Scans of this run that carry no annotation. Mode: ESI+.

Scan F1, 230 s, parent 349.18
mz|rel_int
340.719|9
332.404|11
331.282|100
319.259|9
317.290|11
315.254|10
305.322|8
293.299|8
291.250|100
289.220|70
275.229|14
267.115|23
261.225|20
251.186|8
249.179|31
235.191|18
233.116|8
221.063|9
209.152|9
205.140|8
193.240|8
179.133|9

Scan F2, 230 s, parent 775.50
mz|rel_int
400.248|58
399.245|100
398.242|59

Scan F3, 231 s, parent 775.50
mz|rel_int
400.222|57
399.280|100
398.334|61

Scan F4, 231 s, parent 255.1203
mz|rel_int
238.197|3
237.179|56
227.259|4
223.190|10
222.263|3
219.230|6
209.197|6
199.118|3
197.093|7
195.128|29
191.165|3
187.002|25
183.221|3
181.091|100
172.976|16
167.181|4
155.136|3
140.185|3
139.103|3
138.055|6
137.056|41
123.027|51

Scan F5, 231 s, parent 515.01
mz|rel_int
268.999|90
186.996|100
104.992|25

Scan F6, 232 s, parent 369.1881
mz|rel_int
351.206|16
337.234|11
311.185|11
309.191|100
295.151|80
287.087|65
277.228|11
253.146|16
251.035|15
237.157|56
235.091|21
221.107|12
197.095|35
195.134|11
193.017|11
183.128|15
181.104|17
179.087|13
177.082|25
137.046|15
123.029|19
105.046|13

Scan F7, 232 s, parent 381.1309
mz|rel_int
363.326|20
349.236|10
323.320|14
321.218|47
307.223|14
299.130|100
293.138|17
265.122|6
263.239|11
251.123|12
249.204|15
237.149|9
235.190|6
233.229|8
223.144|5
217.177|7
209.168|13
195.162|5
193.145|15
181.177|6
137.097|6
105.063|5

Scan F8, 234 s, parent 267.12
mz|rel_int
249.199|100
248.244|5
239.166|7
235.258|13
231.201|23
225.178|5
221.181|17
209.129|69
207.156|28
203.156|7
197.165|47
195.174|6
193.090|80
191.172|8
185.121|13
181.178|6
179.078|61
169.202|18
153.191|17
151.136|8
125.156|4
123.094|17

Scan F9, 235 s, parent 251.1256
mz|rel_int
234.218|6
233.158|100
223.275|5
219.238|4
215.197|8
209.212|10
207.242|4
205.162|11
195.226|8
193.121|64
192.225|3
191.193|8
181.053|3
175.214|6
169.116|4
167.149|2
163.191|8
149.167|5
137.153|2
129.061|9
119.150|3
95.123|2

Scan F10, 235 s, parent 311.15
mz|rel_int
293.271|72
281.252|10
279.226|24
255.172|9
253.207|44
251.163|100
241.209|14
237.099|56
223.161|26
221.187|10
211.160|13
195.177|22
193.141|36
183.182|10
181.097|97
179.148|31
177.081|15
165.086|11
139.023|17
138.079|13
137.045|18
123.042|40

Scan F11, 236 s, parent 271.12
mz|rel_int
254.173|5
228.059|5
223.986|5
197.115|61
197.079|99
196.040|5
189.050|14
188.999|7
183.063|36
181.084|20
181.048|5
170.789|6
153.092|5
140.143|12
139.073|53
138.065|15
137.057|23
128.954|100
125.021|11
123.041|28
106.997|11
104.992|31

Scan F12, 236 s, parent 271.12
mz|rel_int
254.245|8
253.225|39
243.167|3
239.098|5
235.133|7
211.238|15
199.132|3
197.076|100
189.143|12
187.108|6
183.082|12
181.161|13
169.185|4
155.127|4
141.157|4
140.149|9
139.157|31
138.052|7
137.061|24
125.073|10
123.065|22
113.117|7

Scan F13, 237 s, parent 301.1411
mz|rel_int
284.120|24
283.278|100
273.189|7
271.240|8
269.192|34
259.165|20
257.200|20
255.233|15
245.207|11
243.081|18
240.904|19
233.255|12
229.115|8
227.182|20
219.214|11
213.176|29
183.131|8
171.096|10
168.091|7
164.973|23
139.125|16
138.075|8

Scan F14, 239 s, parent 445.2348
mz|rel_int
437.320|10
436.682|19
429.160|100
428.435|21
427.337|40
415.278|11
413.331|20
385.326|68
377.386|9
371.303|71
367.298|11
333.254|11
329.361|16
313.337|52
311.293|15
255.162|21
253.129|29
239.268|22
195.084|47
183.088|11
181.105|19
137.045|11

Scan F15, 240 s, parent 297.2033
mz|rel_int
279.244|19
265.178|5
253.235|3
239.235|2
237.151|3
227.084|100
209.153|2
196.150|9
195.139|16
181.179|3
179.226|2
165.216|3

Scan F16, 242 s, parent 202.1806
mz|rel_int
185.146|36
184.124|13
172.188|5
170.119|6
167.130|5
160.209|2
156.159|3
146.165|15
114.072|2
103.026|2
102.109|100

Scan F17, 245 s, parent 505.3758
mz|rel_int
488.181|2
487.287|6
447.418|11
376.303|100
172.219|3
171.161|7
130.075|45

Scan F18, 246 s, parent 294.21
mz|rel_int
279.329|5
276.187|7
266.974|41
264.994|100
264.957|12
261.025|6
252.988|5
248.962|8
238.144|13
236.963|26
234.981|8
221.118|19
211.117|12
210.132|22
209.129|16
183.209|6
174.149|14
169.847|7
142.028|5
136.062|88
114.968|4
114.965|4

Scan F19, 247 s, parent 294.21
mz|rel_int
277.135|100
276.157|34
262.256|4
259.109|3
249.262|3
238.227|14
237.258|5
235.859|4
221.090|74
215.100|2
211.172|4
210.080|3
209.177|2
177.082|3
167.113|2
136.130|6
99.035|2

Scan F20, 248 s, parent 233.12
mz|rel_int
233.117|100
215.143|4
215.107|13
205.123|51
205.086|2
191.107|6
189.127|1
187.112|16
177.091|3
175.075|2
173.097|2
163.075|1
161.096|2
159.081|2
149.060|38
135.081|6
121.028|2
111.044|6

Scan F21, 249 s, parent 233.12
mz|rel_int
216.212|16
215.237|100
206.153|5
205.157|91
201.200|4
197.175|3
191.151|15
189.167|16
187.213|65
186.161|5
185.211|3
175.112|11
173.060|15
161.179|10
159.201|5
149.024|32
144.073|2
137.156|5
135.052|8
125.118|3
114.974|2
111.093|17

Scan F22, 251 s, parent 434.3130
mz|rel_int
426.407|5
417.277|14
416.366|25
399.290|3
389.280|11
388.426|7
376.236|100
374.997|3
374.111|6
360.197|6
344.185|3
334.915|4
329.245|6
322.861|4
322.131|5
320.996|4
289.296|3
269.131|6
244.236|3
127.124|5
123.083|4
100.111|3

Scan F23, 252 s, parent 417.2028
mz|rel_int
409.388|15
400.399|11
399.333|100
395.680|7
385.207|10
381.335|17
373.262|3
362.090|3
361.327|5
357.350|5
351.269|5
347.353|5
319.243|11
285.320|12
269.187|4
251.285|5
237.266|4
235.089|3
219.074|4
215.257|3
211.252|3
156.957|4

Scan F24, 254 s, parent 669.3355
mz|rel_int
661.349|5
652.269|100
651.003|21
634.834|3
626.450|5
607.578|5
605.536|5
571.460|3
520.796|5
484.434|3
395.118|4
368.298|5
367.299|6
340.093|24
326.362|4
295.348|75
265.266|2
209.162|3
137.143|4

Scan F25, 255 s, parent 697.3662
mz|rel_int
689.095|5
685.944|2
680.515|100
679.690|11
678.791|2
667.362|2
647.198|2
547.587|3
340.087|17
323.353|29
305.373|3

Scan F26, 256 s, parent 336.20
mz|rel_int
328.315|10
327.697|28
319.115|35
318.233|100
301.345|15
293.150|4
291.147|7
290.216|9
282.302|10
279.294|14
265.151|7
252.210|14
251.297|8
218.094|5
217.124|29
216.044|10
199.174|7
198.082|5
183.190|6
135.967|4
115.078|4
71.099|8

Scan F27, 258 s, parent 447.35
mz|rel_int
440.292|4
439.346|36
438.470|67
431.141|23
430.394|56
429.337|37
426.386|5
417.225|8
415.295|6
412.279|12
411.212|6
403.134|5
400.872|5
391.229|9
387.126|7
385.276|4
307.231|46
289.249|90
171.212|36
149.147|13
141.073|100
99.101|16

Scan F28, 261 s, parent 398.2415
mz|rel_int
390.068|72
389.221|18
381.194|68
380.299|100
379.345|17
370.341|7
368.903|11
368.074|11
366.256|31
363.258|13
355.276|12
354.247|13
353.286|14
340.335|83
338.117|61
256.216|8
227.183|7
213.125|9
160.185|52
143.160|7
140.027|11
123.129|7

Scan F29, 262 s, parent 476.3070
mz|rel_int
377.263|100
376.260|51
239.115|2
215.128|3
214.153|2
135.832|2
101.115|16
100.112|71

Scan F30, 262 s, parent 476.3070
mz|rel_int
459.276|56
377.205|35
376.302|100

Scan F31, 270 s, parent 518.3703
mz|rel_int
509.951|6
501.309|18
500.382|2
387.187|2
143.110|100
142.180|19

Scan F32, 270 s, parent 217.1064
mz|rel_int
200.113|4
199.121|87
189.185|7
187.126|21
183.234|2
175.190|4
173.084|100
172.141|12
170.122|2
156.163|16
155.079|76
153.169|3
152.162|2
149.184|2
138.075|22
129.059|10
125.167|2
116.159|3
111.019|12
98.042|34
96.116|2

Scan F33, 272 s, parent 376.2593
mz|rel_int
359.239|25
358.257|63
302.168|39
294.133|2
293.183|100
292.326|6
275.204|4
209.205|12

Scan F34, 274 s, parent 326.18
mz|rel_int
309.181|100
255.126|3
221.094|37
177.196|4
133.060|19
89.070|4

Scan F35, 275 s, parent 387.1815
mz|rel_int
369.268|8
331.137|46
327.217|5
313.170|15
281.115|41
265.137|8
263.097|16
255.135|22
253.124|4
245.095|3
233.060|6
197.160|4
195.091|13
183.057|9
181.061|6
171.147|8
145.121|4
137.059|6
127.031|15
119.065|7
105.093|100
97.057|5

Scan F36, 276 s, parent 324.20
mz|rel_int
309.252|10
307.238|43
306.289|100
289.231|41
279.156|12
278.180|11
267.248|12
266.224|11
265.204|9
255.137|87
254.262|15
253.280|9
251.187|11
249.160|13
240.140|16
239.191|12
237.270|10
211.200|25
209.121|13
193.166|12
165.044|11
152.153|28

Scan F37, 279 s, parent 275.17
mz|rel_int
275.172|3
258.129|51
257.194|41
247.186|7
240.182|8
239.289|3
233.219|6
230.995|3
229.110|5
219.164|33
218.220|2
217.156|9
215.216|7
203.123|4
191.097|2
185.115|2
177.046|2
161.094|2
153.068|9
149.076|6
123.117|2
58.922|100

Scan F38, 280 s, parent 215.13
mz|rel_int
198.207|6
197.122|25
187.230|7
181.189|15
179.216|3
173.199|3
156.880|12
141.168|2
139.185|4
137.148|6
123.085|42
116.137|2
115.136|5
111.148|3
109.130|4
99.073|9
97.073|100
95.124|12
85.098|3

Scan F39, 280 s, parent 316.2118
mz|rel_int
316.212|100
216.124|55
184.170|4
176.092|18
159.066|5
128.107|4
123.117|26
115.039|5
102.091|80
100.112|4

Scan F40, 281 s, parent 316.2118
mz|rel_int
299.099|25
298.156|12
284.174|4
281.047|12
271.275|3
270.290|5
260.220|5
256.280|3
255.220|6
253.172|5
239.140|2
217.199|5
216.051|67
184.142|16
176.134|9
159.128|2
155.141|3
128.099|3
123.150|17
102.107|100

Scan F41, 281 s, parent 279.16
mz|rel_int
262.138|3
261.177|22
243.206|3
233.162|3
221.197|6
219.277|3
205.050|100
203.245|2
149.038|22

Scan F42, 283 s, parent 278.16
mz|rel_int
222.121|100
221.118|33
192.159|57
164.826|15
129.091|26
106.894|14

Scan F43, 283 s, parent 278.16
mz|rel_int
261.208|38
260.122|100
250.095|4
248.290|5
246.212|4
243.205|32
222.246|22
221.153|10
220.281|3
218.269|15
215.091|62
208.125|8
206.237|6
192.235|14
169.126|6
165.127|6
164.143|7
155.180|4
139.094|4
137.179|4
125.038|11
115.124|21

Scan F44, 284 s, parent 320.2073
mz|rel_int
303.206|100
302.234|37
285.124|48
284.130|4
274.233|4
267.233|8
249.110|4
245.182|11
237.180|4
235.203|10
227.168|11
211.132|4
195.168|6
185.226|22
167.124|8
157.081|6
139.171|11
125.104|6
123.077|12
113.048|23
101.138|5
97.045|7

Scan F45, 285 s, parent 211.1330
mz|rel_int
194.159|2
193.133|100
175.149|17
169.070|8
165.173|9
153.066|7
151.117|14
149.144|3
147.131|36
137.120|3
123.076|4

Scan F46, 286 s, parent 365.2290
mz|rel_int
356.799|7
348.378|39
347.236|100
338.076|5
335.281|5
329.375|9
323.319|5
320.242|42
307.254|18
305.222|23
302.323|9
295.258|12
293.234|10
291.113|8
277.067|7
267.209|4
226.149|5
223.188|6
185.178|5
151.072|4
123.059|11
99.120|5

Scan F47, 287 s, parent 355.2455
mz|rel_int
337.253|5
323.228|3
309.317|5
285.117|74
277.163|14
247.185|2
241.169|100
209.124|4
195.085|51
165.089|5

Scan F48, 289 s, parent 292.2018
mz|rel_int
275.147|100
274.311|33
257.211|9
247.186|5
236.183|3
235.299|3
233.146|3
229.155|3
218.186|3
210.153|5
209.101|24
169.167|14
145.153|6
141.138|2
139.134|2
130.998|29
125.166|3
115.130|4
112.980|3
109.119|3
101.122|4
97.129|2

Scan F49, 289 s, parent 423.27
mz|rel_int
378.266|100
377.263|37
376.260|2
140.143|2

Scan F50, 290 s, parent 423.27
mz|rel_int
406.238|5
405.320|14
378.293|100
377.280|66
376.404|7
365.231|6
363.375|4
347.294|5

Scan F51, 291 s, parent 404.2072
mz|rel_int
387.864|4
387.202|100
386.296|13
385.328|3
376.358|7
369.241|7
359.172|18
341.261|5
330.224|13
329.178|3
314.261|3
312.209|3
272.209|4
271.027|4
256.198|4
255.232|4
253.149|3
211.138|4
198.138|3
197.093|4
196.156|3
137.146|3

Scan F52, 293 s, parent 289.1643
mz|rel_int
272.174|39
271.204|100
261.238|5
257.159|5
254.264|5
253.316|6
247.266|10
243.236|7
233.199|9
231.283|10
229.280|13
227.231|6
217.208|3
215.191|6
205.206|3
170.204|4
169.220|4
167.124|7
161.201|3
158.193|4
149.132|6
144.998|3

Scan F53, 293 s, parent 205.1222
mz|rel_int
205.123|100
187.148|2
187.112|4
177.128|8
177.091|6
177.055|2
163.112|8
163.076|1
159.117|3
159.081|2
149.133|1
149.097|2
149.060|13
147.117|1
147.080|1
145.101|1
135.117|1
135.081|4
121.101|1
121.029|1
109.101|1
107.049|1

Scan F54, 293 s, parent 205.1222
mz|rel_int
188.185|12
187.129|100
177.147|36
163.109|44
161.163|15
159.166|9
149.125|20
147.159|25
137.076|14
135.152|12
131.142|3
123.163|4
121.128|10
109.132|12

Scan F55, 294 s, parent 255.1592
mz|rel_int
255.157|14
237.149|4
199.097|2
195.138|100
193.159|6
191.143|4
181.084|3
175.148|2
167.143|2
151.148|5
149.133|4
140.143|2
139.076|5
137.096|4
123.117|2
109.101|5

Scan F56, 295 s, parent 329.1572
mz|rel_int
312.195|3
311.334|13
297.182|4
293.204|3
283.226|3
269.164|8
255.114|100
252.954|23
250.989|12
239.031|8
237.121|5
211.124|3
197.092|35
195.119|22
183.067|34
181.047|21
174.941|3
165.166|3
139.074|5
138.096|4
137.011|29
123.117|15

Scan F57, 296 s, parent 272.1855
mz|rel_int
255.140|100
237.169|2
226.268|3

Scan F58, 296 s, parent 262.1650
mz|rel_int
249.916|10
244.167|19
244.142|40
230.118|100
217.119|13
216.147|34
204.102|51
202.122|50
188.107|27
187.046|10
163.113|12
149.060|34
148.076|17
137.887|12
118.063|13
108.046|9

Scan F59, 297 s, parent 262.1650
mz|rel_int
245.146|100
244.181|55
234.235|7
230.225|14
227.126|67
220.208|7
217.124|37
209.223|7
204.211|10
202.146|7
189.184|9
185.103|17
171.164|7
151.124|7
149.118|9
139.156|16
127.058|13
123.154|5
113.145|14
111.149|11
107.129|6
97.116|29

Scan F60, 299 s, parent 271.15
mz|rel_int
254.269|37
253.158|100
243.202|11
239.201|13
235.272|25
229.126|8
225.241|23
215.205|9
211.119|39
197.128|49
181.208|10
171.129|31
165.140|9
155.146|12
153.149|9
141.017|9
139.089|37
137.111|22
131.117|15
123.095|14
113.055|81
97.134|11

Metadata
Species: Homo sapiens
MS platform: LTQ Orbitrap Velos
Study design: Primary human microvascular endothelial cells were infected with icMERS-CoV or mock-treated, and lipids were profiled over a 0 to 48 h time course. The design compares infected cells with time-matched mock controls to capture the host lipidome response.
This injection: material: primary human microvascular endothelial cells; time: 36 h; method: lipidomics, positive mode, HSS T3 column, LTQ Orbitrap Velos; treatment: mock infection; extract: MPLEx chloroform phase (lipids)
Dataset: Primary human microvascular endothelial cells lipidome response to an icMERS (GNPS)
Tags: omics, lipidomics, MERS-CoV
